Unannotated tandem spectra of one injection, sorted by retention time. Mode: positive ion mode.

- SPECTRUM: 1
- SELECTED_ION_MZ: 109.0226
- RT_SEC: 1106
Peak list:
  67.055(51)
  77.001(386)
  86.007(1000)
  95.012(82)

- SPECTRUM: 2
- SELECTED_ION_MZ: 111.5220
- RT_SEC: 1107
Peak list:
  68.945(406)
  80.912(387)
  88.005(955)
  89.002(1000)
  98.007(413)

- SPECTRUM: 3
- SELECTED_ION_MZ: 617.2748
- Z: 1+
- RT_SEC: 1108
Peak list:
  135.044(17)
  135.081(23)
  145.102(20)
  160.924(15)
  165.091(18)
  189.092(18)
  191.107(108)
  201.091(28)
  207.102(25)
  219.102(223)
  365.177(18)
  381.170(14)
  399.181(438)
  411.180(56)
  446.958(14)
  526.534(15)
  599.262(63)
  617.275(1000)

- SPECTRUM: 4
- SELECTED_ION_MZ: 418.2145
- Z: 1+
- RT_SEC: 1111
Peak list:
  204.094(59)
  205.102(242)
  216.094(71)
  217.101(169)
  218.109(240)
  219.116(338)
  230.109(66)
  231.116(246)
  233.133(367)
  245.134(117)
  277.159(428)
  307.126(134)
  325.136(361)
  337.136(66)
  339.149(78)
  351.152(1000)
  369.161(645)
  418.216(536)

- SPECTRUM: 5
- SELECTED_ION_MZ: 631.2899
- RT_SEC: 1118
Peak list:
  64.048(53)
  67.051(60)
  156.012(64)
  191.107(313)
  207.102(110)
  212.112(76)
  219.102(460)
  413.197(1000)
  588.300(67)

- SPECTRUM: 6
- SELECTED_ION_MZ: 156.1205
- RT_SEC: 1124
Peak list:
  59.032(180)
  61.969(26)
  75.026(33)
  77.042(271)
  87.063(125)
  93.037(50)
  102.092(29)
  105.073(1000)
  128.089(33)
  133.105(274)

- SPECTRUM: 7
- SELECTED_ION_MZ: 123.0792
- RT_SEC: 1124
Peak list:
  81.070(33)
  82.053(1000)
  90.930(31)
  97.103(30)
  123.081(243)

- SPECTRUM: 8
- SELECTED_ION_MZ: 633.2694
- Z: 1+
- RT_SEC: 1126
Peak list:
  131.086(22)
  131.973(20)
  207.102(106)
  268.291(23)
  307.133(42)
  335.129(76)
  349.145(124)
  351.161(43)
  393.171(195)
  439.176(292)
  597.251(29)
  615.264(75)
  633.269(1000)

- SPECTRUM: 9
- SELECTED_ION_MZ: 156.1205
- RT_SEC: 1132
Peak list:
  59.031(66)
  62.990(49)
  75.026(37)
  77.042(368)
  81.001(26)
  87.063(68)
  93.037(115)
  98.048(27)
  100.058(23)
  105.073(1000)
  115.094(50)
  121.068(28)
  128.089(119)
  133.105(266)
  139.074(28)
  156.121(42)

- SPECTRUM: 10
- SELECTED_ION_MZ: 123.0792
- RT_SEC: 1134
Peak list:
  82.053(1000)
  123.080(185)

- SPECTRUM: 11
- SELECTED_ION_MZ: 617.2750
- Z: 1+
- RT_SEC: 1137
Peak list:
  177.955(63)
  207.102(84)
  217.085(120)
  316.262(63)
  377.826(70)
  423.180(251)
  493.416(68)
  617.277(1000)

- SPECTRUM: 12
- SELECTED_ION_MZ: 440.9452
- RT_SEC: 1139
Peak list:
  60.965(237)
  68.024(235)
  124.068(254)
  189.853(282)
  191.107(1000)
  217.763(302)
  219.102(994)
  413.196(478)

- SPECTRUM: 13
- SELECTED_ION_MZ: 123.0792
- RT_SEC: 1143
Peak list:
  54.160(26)
  69.573(24)
  74.630(24)
  78.754(21)
  82.053(1000)
  119.572(28)
  123.081(242)

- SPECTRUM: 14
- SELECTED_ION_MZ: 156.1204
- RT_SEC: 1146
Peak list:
  59.032(241)
  62.990(28)
  64.939(30)
  75.026(55)
  77.042(371)
  87.063(153)
  93.037(50)
  105.073(1000)
  130.976(32)
  133.105(354)

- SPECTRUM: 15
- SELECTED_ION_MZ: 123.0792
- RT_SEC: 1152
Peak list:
  82.053(1000)
  123.080(108)

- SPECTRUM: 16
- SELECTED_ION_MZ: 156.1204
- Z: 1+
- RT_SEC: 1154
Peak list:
  59.032(73)
  62.990(39)
  75.026(34)
  77.042(373)
  81.000(22)
  87.063(71)
  93.037(107)
  98.047(40)
  100.058(37)
  105.073(1000)
  115.094(38)
  121.068(25)
  128.089(117)
  133.104(270)
  139.074(22)
  156.122(38)

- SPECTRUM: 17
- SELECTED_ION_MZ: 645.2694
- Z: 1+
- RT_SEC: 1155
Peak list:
  108.142(10)
  283.098(12)
  307.133(44)
  321.147(74)
  322.120(12)
  322.156(69)
  323.128(38)
  335.128(42)
  337.144(138)
  349.143(179)
  350.152(21)
  381.172(23)
  393.170(37)
  427.174(48)
  439.174(81)
  524.345(11)
  559.208(10)
  645.270(1000)

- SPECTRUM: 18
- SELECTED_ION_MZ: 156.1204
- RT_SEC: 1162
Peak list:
  59.032(84)
  62.990(42)
  75.026(54)
  77.042(385)
  81.000(28)
  87.063(70)
  93.037(120)
  98.048(71)
  100.058(37)
  105.073(1000)
  110.071(30)
  115.094(60)
  121.068(26)
  128.089(129)
  133.105(287)
  139.075(54)
  156.120(33)

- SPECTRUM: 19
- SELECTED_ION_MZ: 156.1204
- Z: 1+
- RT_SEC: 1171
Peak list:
  59.032(78)
  62.990(46)
  75.026(49)
  77.042(385)
  81.000(32)
  87.063(75)
  93.037(108)
  98.048(58)
  100.058(37)
  105.073(1000)
  110.071(29)
  115.094(54)
  128.089(139)
  133.105(278)
  139.074(40)
  156.122(48)

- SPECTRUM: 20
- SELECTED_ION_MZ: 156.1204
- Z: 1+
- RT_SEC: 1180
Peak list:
  59.032(71)
  62.990(38)
  75.026(34)
  77.042(384)
  81.000(36)
  87.063(70)
  93.037(125)
  98.047(40)
  100.058(36)
  105.073(1000)
  115.094(62)
  128.089(144)
  133.104(306)
  139.074(22)
  156.121(43)

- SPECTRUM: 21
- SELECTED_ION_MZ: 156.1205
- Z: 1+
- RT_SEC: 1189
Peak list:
  59.031(88)
  62.990(41)
  75.026(54)
  77.042(393)
  81.000(34)
  87.062(67)
  93.037(105)
  98.048(49)
  100.058(44)
  105.073(1000)
  110.071(41)
  115.094(47)
  128.089(122)
  133.105(291)
  139.074(47)
  156.122(44)

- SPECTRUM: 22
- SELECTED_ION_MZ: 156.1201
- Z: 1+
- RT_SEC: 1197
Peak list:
  59.032(68)
  62.990(38)
  75.026(38)
  77.042(351)
  81.000(31)
  87.063(77)
  93.037(97)
  98.048(45)
  100.058(45)
  105.073(1000)
  110.071(24)
  115.094(49)
  121.068(26)
  128.089(123)
  133.104(288)
  139.074(31)
  156.120(36)

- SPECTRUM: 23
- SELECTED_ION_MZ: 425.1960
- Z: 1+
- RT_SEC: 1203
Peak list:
  75.095(29)
  95.086(45)
  174.067(36)
  189.091(66)
  207.102(323)
  307.165(36)
  374.030(36)
  385.318(34)
  425.199(1000)

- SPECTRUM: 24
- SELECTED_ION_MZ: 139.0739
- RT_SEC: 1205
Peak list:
  57.021(172)
  58.029(45)
  69.045(22)
  81.045(21)
  97.076(31)
  98.048(1000)
  98.071(28)
  122.072(44)
  139.074(116)

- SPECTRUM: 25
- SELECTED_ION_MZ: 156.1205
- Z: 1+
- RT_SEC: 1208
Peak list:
  59.032(82)
  62.990(40)
  75.026(40)
  77.042(383)
  81.001(28)
  87.063(74)
  93.037(115)
  98.048(55)
  100.058(29)
  105.073(1000)
  110.071(38)
  115.095(49)
  121.068(28)
  128.089(106)
  133.105(293)
  139.074(37)
  156.120(41)

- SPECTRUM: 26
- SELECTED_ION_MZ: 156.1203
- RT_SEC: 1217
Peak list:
  59.031(81)
  62.990(46)
  69.045(32)
  75.026(56)
  77.042(395)
  81.000(30)
  87.063(72)
  93.037(108)
  98.048(178)
  105.073(1000)
  110.071(49)
  114.066(32)
  115.094(52)
  128.089(109)
  133.104(314)
  139.074(108)
  156.121(41)

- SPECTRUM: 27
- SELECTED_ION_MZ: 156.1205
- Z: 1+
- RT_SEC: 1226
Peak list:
  59.032(183)
  75.026(43)
  77.042(426)
  87.062(53)
  98.048(51)
  105.073(1000)
  128.089(50)
  133.105(384)

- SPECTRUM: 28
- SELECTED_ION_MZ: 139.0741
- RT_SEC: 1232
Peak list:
  54.035(47)
  57.021(362)
  58.029(72)
  62.926(45)
  89.907(53)
  96.082(45)
  98.048(1000)
  139.075(105)

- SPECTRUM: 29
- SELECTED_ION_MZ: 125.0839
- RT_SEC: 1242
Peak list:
  83.061(647)
  84.045(991)
  89.941(145)
  97.076(134)
  125.083(1000)

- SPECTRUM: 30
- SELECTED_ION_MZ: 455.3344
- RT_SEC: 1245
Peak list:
  86.098(36)
  163.075(81)
  174.067(45)
  189.092(181)
  207.101(252)
  231.065(440)
  437.160(1000)
  455.334(743)

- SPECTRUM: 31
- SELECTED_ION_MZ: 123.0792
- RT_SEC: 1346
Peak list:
  82.053(1000)
  123.080(109)

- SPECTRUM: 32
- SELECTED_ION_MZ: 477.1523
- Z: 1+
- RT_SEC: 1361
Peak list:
  64.916(36)
  84.915(45)
  114.101(50)
  179.779(47)
  415.160(45)
  433.161(179)
  459.143(357)
  477.152(1000)

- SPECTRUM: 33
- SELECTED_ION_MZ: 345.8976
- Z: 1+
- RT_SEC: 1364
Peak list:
  59.963(45)
  60.086(46)
  86.917(49)
  90.977(1000)
  158.964(128)
  277.911(512)

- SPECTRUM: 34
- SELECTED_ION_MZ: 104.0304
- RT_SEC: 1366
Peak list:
  60.081(44)
  60.958(1000)
  72.009(208)
  81.015(622)
  81.868(30)
  90.020(189)

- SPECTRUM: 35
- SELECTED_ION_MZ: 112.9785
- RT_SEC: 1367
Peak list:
  71.952(205)
  71.990(23)
  80.996(134)
  90.001(1000)
  99.006(489)

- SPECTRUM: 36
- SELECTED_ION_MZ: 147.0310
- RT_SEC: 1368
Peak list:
  60.987(49)
  64.928(208)
  78.997(36)
  80.993(23)
  82.988(22)
  97.008(27)
  99.003(24)
  105.954(30)
  106.004(42)
  122.020(25)
  123.965(384)
  124.015(1000)
  142.026(51)
  147.031(65)

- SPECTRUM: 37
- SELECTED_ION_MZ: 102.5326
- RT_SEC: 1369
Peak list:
  54.969(25)
  56.965(1000)
  59.004(24)
  59.007(55)
  68.009(34)
  68.012(195)
  70.013(141)
  72.062(27)
  77.017(36)
  79.018(292)
  80.879(29)
  88.023(112)

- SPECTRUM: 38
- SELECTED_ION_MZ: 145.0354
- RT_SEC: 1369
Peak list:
  60.987(46)
  62.929(466)
  78.997(41)
  80.940(29)
  80.993(29)
  81.014(42)
  99.003(24)
  103.956(94)
  104.009(58)
  121.966(1000)
  122.019(482)
  131.962(26)

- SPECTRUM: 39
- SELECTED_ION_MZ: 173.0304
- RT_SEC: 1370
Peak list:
  60.987(33)
  78.997(32)
  80.993(100)
  97.008(26)
  99.004(205)
  104.009(139)
  108.988(37)
  122.020(654)
  126.999(31)
  132.004(277)
  145.035(21)
  150.014(1000)
  173.030(52)

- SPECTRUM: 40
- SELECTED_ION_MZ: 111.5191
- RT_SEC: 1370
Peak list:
  57.896(33)
  57.935(49)
  58.933(41)
  67.990(63)
  70.991(38)
  75.936(42)
  78.999(47)
  88.005(857)
  89.002(1000)
  97.010(285)
  98.008(371)
  100.012(194)
  100.957(39)

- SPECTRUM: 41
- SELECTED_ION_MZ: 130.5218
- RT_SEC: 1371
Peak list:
  68.993(38)
  72.937(35)
  77.999(298)
  85.007(70)
  87.004(1000)
  90.948(32)
  96.010(48)
  113.964(323)
  126.972(27)

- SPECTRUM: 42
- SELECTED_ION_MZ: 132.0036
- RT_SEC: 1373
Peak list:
  57.935(24)
  69.994(24)
  70.991(22)
  72.937(33)
  78.999(70)
  79.997(21)
  88.004(1000)
  89.002(404)
  97.010(412)
  98.007(126)
  99.003(34)
  100.015(164)
  115.964(375)
  116.972(107)
  117.960(119)
  117.975(35)
  118.967(25)
  122.019(141)

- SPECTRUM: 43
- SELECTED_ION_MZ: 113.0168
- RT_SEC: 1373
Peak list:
  61.928(22)
  69.045(45)
  71.940(57)
  71.952(101)
  80.996(40)
  89.951(27)
  90.001(1000)
  96.081(47)
  99.006(561)

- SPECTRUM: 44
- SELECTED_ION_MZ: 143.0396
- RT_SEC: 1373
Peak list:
  56.965(386)
  61.007(65)
  70.013(416)
  79.018(1000)
  88.023(229)
  120.024(56)

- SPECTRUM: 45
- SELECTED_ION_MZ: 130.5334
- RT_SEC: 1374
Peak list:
  68.994(41)
  72.937(35)
  77.999(380)
  85.007(23)
  87.004(1000)
  90.948(25)
  96.010(30)
  113.964(342)

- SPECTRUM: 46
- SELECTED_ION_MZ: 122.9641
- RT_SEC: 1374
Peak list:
  56.965(1000)
  58.998(23)
  59.007(77)
  61.008(73)
  68.009(23)
  68.012(145)
  70.013(318)
  77.017(43)
  79.018(964)
  82.014(54)
  88.023(256)
  91.028(28)
  100.025(141)
  118.035(25)

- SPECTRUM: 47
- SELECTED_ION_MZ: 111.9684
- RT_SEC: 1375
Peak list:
  70.942(38)
  70.992(22)
  79.997(90)
  89.002(1000)
  98.007(410)

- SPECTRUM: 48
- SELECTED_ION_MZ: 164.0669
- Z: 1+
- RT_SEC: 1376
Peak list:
  58.998(21)
  63.885(25)
  72.937(25)
  81.935(34)
  82.014(479)
  100.025(1000)
  113.964(44)
  118.035(226)
  123.040(58)
  137.012(31)
  140.973(131)
  141.050(29)

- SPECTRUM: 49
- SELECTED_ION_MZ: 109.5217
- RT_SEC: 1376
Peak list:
  68.994(23)
  72.937(42)
  74.998(38)
  77.999(340)
  86.007(41)
  87.004(1000)
  90.948(49)
  96.009(66)

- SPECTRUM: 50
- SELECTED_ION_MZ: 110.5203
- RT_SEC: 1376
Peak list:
  68.994(44)
  72.937(105)
  77.999(290)
  87.004(1000)
  88.004(62)
  90.948(87)
  96.009(55)
  99.013(57)
  108.958(51)

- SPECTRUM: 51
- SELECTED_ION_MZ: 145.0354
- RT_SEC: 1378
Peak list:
  60.987(74)
  62.929(212)
  78.997(96)
  80.940(23)
  80.993(60)
  97.008(71)
  99.003(38)
  103.956(41)
  104.009(85)
  121.966(458)
  122.019(1000)
  145.035(35)

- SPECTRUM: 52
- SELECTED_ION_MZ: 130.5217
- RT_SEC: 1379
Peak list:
  68.993(52)
  72.937(30)
  77.999(525)
  87.004(1000)
  90.948(40)
  108.958(23)
  110.020(25)
  113.964(362)

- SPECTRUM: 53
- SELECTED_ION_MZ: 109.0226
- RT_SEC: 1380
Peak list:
  67.996(29)
  70.942(38)
  77.001(244)
  86.007(1000)
  88.953(51)
  95.012(69)
  106.964(30)

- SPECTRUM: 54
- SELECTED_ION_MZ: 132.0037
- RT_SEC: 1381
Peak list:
  72.937(165)
  78.999(194)
  80.993(35)
  87.928(34)
  88.004(1000)
  89.002(379)
  90.948(57)
  97.010(202)
  98.007(56)
  99.003(149)
  100.014(62)
  115.964(428)
  117.960(60)
  122.019(256)

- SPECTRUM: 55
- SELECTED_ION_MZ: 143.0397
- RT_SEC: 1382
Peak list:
  56.965(295)
  61.007(62)
  70.013(414)
  79.018(1000)
  88.023(184)
  97.008(27)
  102.034(26)
  120.024(58)

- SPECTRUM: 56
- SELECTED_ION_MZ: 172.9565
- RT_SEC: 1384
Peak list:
  78.997(29)
  80.993(106)
  89.940(25)
  90.903(543)
  90.941(29)
  97.008(22)
  99.004(226)
  104.009(219)
  108.914(32)
  122.019(659)
  131.930(313)
  131.967(23)
  132.004(310)
  148.977(73)
  149.941(361)
  149.980(34)
  150.014(1000)
  172.957(21)

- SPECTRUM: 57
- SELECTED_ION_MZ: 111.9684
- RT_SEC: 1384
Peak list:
  59.931(39)
  70.942(49)
  79.997(50)
  88.952(39)
  89.002(1000)
  98.007(417)

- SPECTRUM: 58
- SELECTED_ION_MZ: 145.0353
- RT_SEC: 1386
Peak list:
  60.987(80)
  62.929(63)
  78.997(111)
  80.993(48)
  97.008(75)
  99.003(43)
  104.009(69)
  121.966(122)
  122.020(1000)
  145.036(35)

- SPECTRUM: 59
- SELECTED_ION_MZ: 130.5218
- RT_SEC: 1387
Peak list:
  68.994(34)
  72.937(32)
  77.999(336)
  85.007(23)
  87.004(1000)
  90.948(30)
  96.010(48)
  108.958(21)
  113.964(355)

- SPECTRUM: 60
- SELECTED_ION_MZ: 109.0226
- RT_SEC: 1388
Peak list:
  67.996(27)
  70.942(31)
  74.998(22)
  77.001(312)
  86.007(1000)
  88.953(58)
  95.012(56)
  106.963(29)

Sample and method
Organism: Eurotium cristatum
Study: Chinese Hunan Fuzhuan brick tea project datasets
